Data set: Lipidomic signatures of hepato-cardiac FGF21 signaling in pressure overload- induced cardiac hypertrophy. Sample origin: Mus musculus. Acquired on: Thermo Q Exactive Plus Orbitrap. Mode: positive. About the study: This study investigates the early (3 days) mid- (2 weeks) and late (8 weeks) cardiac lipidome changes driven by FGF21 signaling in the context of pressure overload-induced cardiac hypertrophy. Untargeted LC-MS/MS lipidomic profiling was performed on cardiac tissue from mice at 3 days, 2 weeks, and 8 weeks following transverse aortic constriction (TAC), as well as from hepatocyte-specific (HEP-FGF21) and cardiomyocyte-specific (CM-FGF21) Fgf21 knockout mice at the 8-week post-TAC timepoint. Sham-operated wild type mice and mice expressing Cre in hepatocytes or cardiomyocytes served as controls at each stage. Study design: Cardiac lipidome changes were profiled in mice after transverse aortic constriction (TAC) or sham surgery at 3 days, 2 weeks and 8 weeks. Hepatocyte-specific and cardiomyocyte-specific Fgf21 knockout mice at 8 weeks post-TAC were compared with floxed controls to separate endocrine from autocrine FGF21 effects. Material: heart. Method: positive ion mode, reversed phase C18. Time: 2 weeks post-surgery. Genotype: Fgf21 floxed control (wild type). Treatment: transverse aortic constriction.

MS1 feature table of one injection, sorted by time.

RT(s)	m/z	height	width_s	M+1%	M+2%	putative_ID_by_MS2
991	864.802	1.3e7	6	60	-	TG 51:1, C54H102O6 [M+NH4]+
991	942.848	6.1e6	11	-	-
991	838.786	3.6e6	9	53	-	TG 49:0, C52H100O6 [M+NH4]+
991	860.807	2.6e6	6	58	-	C55H106NO5+
993	968.863	1.9e6	9	-	-
997	904.828	1.4e8	6	54	18	TG 54:2, C57H106O6 [M+NH4]+
997	930.846	6.8e7	6	68	25
997	946.878	1.3e7	8	64	-
997	974.909	1.1e7	6	62	22
997	920.863	9.6e6	6	61	-
997	988.925	7.3e6	8	67	22
997	972.894	6.0e6	11	64	26	C62H118NO6+
997	1000.925	4.6e6	11	76	-
997	1014.941	3.6e6	11	68	28	C65H124NO6+
997	962.853	2.4e6	13	77	-
997	577.518	2.1e6	6	45	-
999	878.815	1.4e8	6	57	17
999	852.801	4.1e7	6	58	-
999	956.862	2.5e7	8	65	22
999	931.829	9.3e6	6	29	6
999	948.893	8.9e6	6	62	20
999	982.878	6.8e6	8	68	-
999	956.839	5.4e6	11	-	-
999	962.909	5.3e6	6	70	21
999	894.848	3.2e6	6	57	-
1001	1032.894	2.1e6	11	77	-	C65H119NNaO6+
1003	1008.893	2.2e6	10	61	-
1005	918.848	5.7e6	8	68	-	TG 55:2, C58H108O6 [M+NH4]+
1005	892.833	4.6e6	8	62	-	TG 53:1, C56H106O6 [M+NH4]+
1005	944.864	3.9e6	8	67	-	TG 57:3, C60H110O6 [M+NH4]+
1005	970.879	2.8e6	11	71	-
1011	964.869	2.1e6	5	72	-
1012	932.863	2.4e7	6	68	25
1012	906.847	2.0e7	5	64	21
1012	958.879	1.6e7	6	70	28	TG 58:3, C61H112O6 [M+NH4]+
1012	984.894	1.1e7	6	71	27
1012	974.910	4.5e6	6	68	-
1012	1002.940	3.6e6	6	61	23
1012	948.895	3.5e6	5	72	-
1012	1000.926	2.9e6	7	68	-
1012	1016.957	2.9e6	6	72	23
1012	990.941	2.3e6	5	67	-
1012	1028.956	2.2e6	7	68	27
1012	1042.973	1.8e6	7	71	27
1012	1026.942	1.8e6	10	68	-
1014	880.833	6.5e6	6	59	-
1020	972.896	2.0e6	7	66	-	TG 59:3, C62H114O6 [M+NH4]+
1026	960.896	5.4e6	5	67	24
1027	934.880	3.7e6	4	64	21
1028	986.911	4.6e6	8	68	26
1039	988.927	1.9e6	6	70	26	C63H122NO6+
1048	1195.125	2.1e6	4	92	41
1061	1263.187	8.1e6	4	98	48
1075	1331.249	2.8e6	4	104	54
1138	332.331	5.8e7	5	25	3
1138	360.362	2.4e7	7	27	3	C25H46N+
1138	304.299	3.9e6	4	23	-	C21H38N [M]+
1139	388.393	2.7e6	7	27	3	C27H50N+
1142	203.223	1.2e7	5	11	-	Spermine, C10H26N4 [M+H]+
1143	226.951	2.2e6	12	3	-
